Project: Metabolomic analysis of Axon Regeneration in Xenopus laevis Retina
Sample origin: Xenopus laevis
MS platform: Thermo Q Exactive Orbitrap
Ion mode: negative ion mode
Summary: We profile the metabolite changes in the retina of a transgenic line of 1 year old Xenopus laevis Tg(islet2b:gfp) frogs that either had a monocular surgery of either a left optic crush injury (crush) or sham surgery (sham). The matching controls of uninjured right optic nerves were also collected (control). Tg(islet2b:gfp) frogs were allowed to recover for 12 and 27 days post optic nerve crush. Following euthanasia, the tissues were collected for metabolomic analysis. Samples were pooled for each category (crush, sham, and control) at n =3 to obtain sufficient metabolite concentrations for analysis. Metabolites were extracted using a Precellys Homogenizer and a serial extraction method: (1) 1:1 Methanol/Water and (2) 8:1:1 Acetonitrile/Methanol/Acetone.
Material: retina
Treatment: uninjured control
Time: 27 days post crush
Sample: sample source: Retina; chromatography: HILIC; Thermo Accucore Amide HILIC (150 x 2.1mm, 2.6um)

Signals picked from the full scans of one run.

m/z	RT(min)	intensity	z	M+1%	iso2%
635.8508	3.95	5.8e4	-	-	-
157.8716	3.97	2.0e5	-	-	-
307.9608	3.97	1.1e5	-	-	-
328.1282	3.97	6.7e4	-	-	-
325.1845	3.97	5.9e4	-	-	-
212.9788	3.99	2.2e5	-	-	-
161.0712	3.99	8.9e4	-	-	-
540.3311	4.01	1.1e5	-	-	-
194.9881	4.01	7.5e4	-	-	-
73.9693	4.01	6.4e4	-	-	-
113.9878	4.02	1.7e5	-	-	-
90.5186	4.04	8.1e4	-	-	-
314.1127	4.04	5.3e4	-	-	-
91.4904	4.06	1.3e5	-	-	-
206.0124	4.06	1.0e5	-	-	-
309.1017	4.06	5.2e4	-	-	-
156.0558	4.08	2.1e5	-	-	-
87.7115	4.08	1.3e5	-	-	-
90.5178	4.08	1.2e5	-	-	-
87.7055	4.09	8.7e4	-	-	-
196.0471	4.11	1.8e5	-	-	-
87.7096	4.11	1.3e5	-	-	-
121.0284	4.11	1.1e5	-	-	-
117.0546	4.11	7.9e4	-	-	-
182.9879	4.11	7.4e4	-	-	-
344.9794	4.11	7.2e4	-	-	-
130.0499	4.11	6.2e4	-	-	-
135.0289	4.15	1.5e5	-	-	-
293.0894	4.15	7.4e4	-	-	-
126.9348	4.16	1.6e5	-	-	-
98.0235	4.16	1.5e5	-	-	-
171.8305	4.18	1.0e5	-	-	-
159.0654	4.18	7.7e4	-	-	-
138.9793	4.18	6.0e4	-	-	-
92.9736	4.20	1.9e5	-	-	-
128.9319	4.20	1.3e5	-	-	-
311.9750	4.20	1.1e5	-	-	-
115.0389	4.20	1.0e5	-	-	-
160.0221	4.20	9.5e4	-	-	-
213.8794	4.20	5.8e4	-	-	-
164.1015	4.23	1.7e5	-	-	-
131.0339	4.23	1.7e5	-	-	-
789.3679	4.23	1.3e5	-	-	-
187.0969	4.23	1.3e5	-	-	-
90.5183	4.23	9.9e4	-	-	-
133.0397	4.23	8.7e4	-	-	-
164.9265	4.23	8.1e4	-	-	-
129.0183	4.23	6.7e4	-	-	-
131.0703	4.23	5.6e4	-	-	-
116.0342	4.25	1.4e5	-	-	-
99.0075	4.25	1.1e5	-	-	-
196.8422	4.27	1.8e5	-	-	-
261.8133	4.27	1.1e5	-	-	-
635.7450	4.27	4.7e4	-	-	-
159.8443	4.29	2.6e5	-	-	-
253.8268	4.30	1.4e5	-	-	-
256.8220	4.30	1.3e5	-	-	-
125.0233	4.30	7.3e4	-	-	-
381.1604	4.32	2.5e5	-	-	-
94.0101	4.32	2.1e5	-	-	-
568.2686	4.32	1.3e5	-	-	-
198.8392	4.32	1.0e5	-	-	-
250.1117	4.34	1.6e5	-	-	-
172.0817	4.34	9.4e4	-	-	-
467.7156	4.34	5.0e4	-	-	-
71.0125	4.36	1.2e5	-	-	-
93.0090	4.36	8.6e4	-	-	-
219.8451	4.36	7.6e4	-	-	-
158.8264	4.36	5.7e4	-	-	-
252.1087	4.36	5.6e4	-	-	-
156.0557	4.37	2.3e5	-	-	-
90.9841	4.37	1.9e5	-	-	-
197.8024	4.37	1.3e5	-	-	-
187.8592	4.37	1.0e5	-	-	-
157.8717	4.39	2.5e5	-	-	-
194.1028	4.39	1.3e5	-	-	-
179.9021	4.39	8.6e4	-	-	-
90.9102	4.39	6.9e4	-	-	-
219.8550	4.41	2.8e5	-	-	-
130.0135	4.41	2.7e5	-	-	-
145.9408	4.41	2.4e5	-	-	-
148.0064	4.41	2.3e5	-	-	-
157.8703	4.41	2.2e5	-	-	-
191.8545	4.41	2.1e5	-	-	-
142.8957	4.41	1.7e5	-	-	-
125.8982	4.41	1.4e5	-	-	-
789.3519	4.41	1.3e5	-	-	-
179.8618	4.41	1.2e5	-	-	-
177.8648	4.41	1.2e5	-	-	-
126.8799	4.41	1.0e5	-	-	-
421.2273	4.41	9.3e4	-	-	-
203.9467	4.43	2.2e5	-	-	-
182.8961	4.43	2.1e5	-	-	-
336.8592	4.43	2.0e5	-	-	-
217.8652	4.43	1.9e5	-	-	-
194.9238	4.43	1.8e5	-	-	-
231.9315	4.43	1.7e5	-	-	-
157.8621	4.43	1.5e5	-	-	-
178.8146	4.43	1.4e5	-	-	-
144.9424	4.43	1.4e5	-	-	-
211.8304	4.43	9.3e4	-	-	-
161.8490	4.43	9.0e4	-	-	-
163.8461	4.43	7.1e4	-	-	-
70.6091	4.43	3.8e4	-	-	-
993.6357	4.44	7.1e4	-	-	-
117.0546	4.44	7.1e4	-	-	-
182.9880	4.44	6.1e4	-	-	-
68.9944	4.46	1.5e5	-	-	-
165.8358	4.46	9.6e4	-	-	-
107.0224	4.46	9.1e4	-	-	-
164.8371	4.46	8.5e4	-	-	-
162.8416	4.46	6.4e4	-	-	-
99.0075	4.48	8.2e4	-	-	-
98.0235	4.49	1.2e5	-	-	-
138.9794	4.49	8.9e4	-	-	-
90.5181	4.49	8.2e4	-	-	-
70.6286	4.49	4.4e4	-	-	-
87.7073	4.51	1.1e5	-	-	-
178.8333	4.53	6.5e4	-	-	-
126.9793	4.53	5.6e4	-	-	-
187.0969	4.55	9.7e4	-	-	-
238.8581	4.55	4.3e4	-	-	-
172.0833	4.56	1.7e5	-	-	-
223.8492	4.62	2.0e5	-	-	-
161.8490	4.62	1.6e5	-	-	-
91.0522	4.62	1.4e5	-	-	-
177.8442	4.62	1.3e5	-	-	-
163.8461	4.62	1.3e5	-	-	-
197.8018	4.62	1.2e5	-	-	-
789.3356	4.62	1.2e5	-	-	-
91.0719	4.62	1.2e5	-	-	-
176.8363	4.62	7.2e4	-	-	-
90.9526	4.63	1.4e5	-	-	-
471.7098	4.63	1.4e5	-	-	-
445.6756	4.63	1.3e5	-	-	-
91.4905	4.63	8.8e4	-	-	-
205.8414	4.63	6.2e4	-	-	-
635.8229	4.63	5.3e4	-	-	-
635.8544	4.63	5.1e4	-	-	-
90.9329	4.65	1.2e5	-	-	-
311.9750	4.65	7.4e4	-	-	-
140.9851	4.67	2.6e5	-	-	-
437.6876	4.67	2.4e5	-	-	-
172.0914	4.67	2.3e5	-	-	-
203.8439	4.67	1.9e5	-	-	-
236.0959	4.67	1.5e5	-	-	-
253.8268	4.67	1.5e5	-	-	-
250.1116	4.67	1.1e5	-	-	-
465.7189	4.67	1.1e5	-	-	-
196.8422	4.67	1.1e5	-	-	-
181.8369	4.67	8.6e4	-	-	-
469.7129	4.69	1.9e5	-	-	-
258.8191	4.69	1.2e5	-	-	-
261.8132	4.69	8.6e4	-	-	-
181.0807	4.70	1.0e5	-	-	-
162.8414	4.70	7.8e4	-	-	-
297.9591	4.70	7.7e4	-	-	-
138.0186	4.70	5.4e4	-	-	-
160.9175	4.72	1.2e5	-	-	-
164.9265	4.72	9.6e4	-	-	-
158.9384	4.72	6.4e4	-	-	-
113.0233	4.72	6.3e4	-	-	-
98.0235	4.74	1.2e5	-	-	-
143.0340	4.74	9.9e4	-	-	-
150.8881	4.74	9.5e4	-	-	-
173.8568	4.74	5.7e4	-	-	-
164.8386	4.76	1.7e5	-	-	-
167.8359	4.77	2.8e5	-	-	-
156.8649	4.77	1.9e5	-	-	-
197.8122	4.77	1.9e5	-	-	-
180.8918	4.77	1.5e5	-	-	-
190.9207	4.77	1.1e5	-	-	-
133.9226	4.77	9.5e4	-	-	-
170.8628	4.77	9.2e4	-	-	-
145.9258	4.77	9.2e4	-	-	-
187.9260	4.77	7.3e4	-	-	-
126.9793	4.77	7.2e4	-	-	-
87.7037	4.77	7.0e4	-	-	-
130.9563	4.77	5.0e4	-	-	-
171.8307	4.79	6.9e4	-	-	-
107.0224	4.79	6.5e4	-	-	-
99.0075	4.79	6.1e4	-	-	-
87.7095	4.79	5.7e4	-	-	-
70.9447	4.81	6.6e4	-	-	-
91.0183	4.83	2.6e5	-	-	-
134.8962	4.83	2.6e5	-	-	-
117.9276	4.83	2.4e5	-	-	-
151.8732	4.83	9.0e4	-	-	-
117.9180	4.83	8.8e4	-	-	-
130.9279	4.83	7.3e4	-	-	-
222.0801	4.83	4.3e4	-	-	-
169.8328	4.84	2.6e5	-	-	-
106.0215	4.84	2.5e5	-	-	-
164.8359	4.84	1.7e5	-	-	-
90.9837	4.84	1.4e5	-	-	-
162.8415	4.84	1.3e5	-	-	-
91.0951	4.84	1.2e5	-	-	-
91.0413	4.84	1.0e5	-	-	-
138.0115	4.84	7.7e4	-	-	-
208.9342	4.84	5.7e4	-	-	-
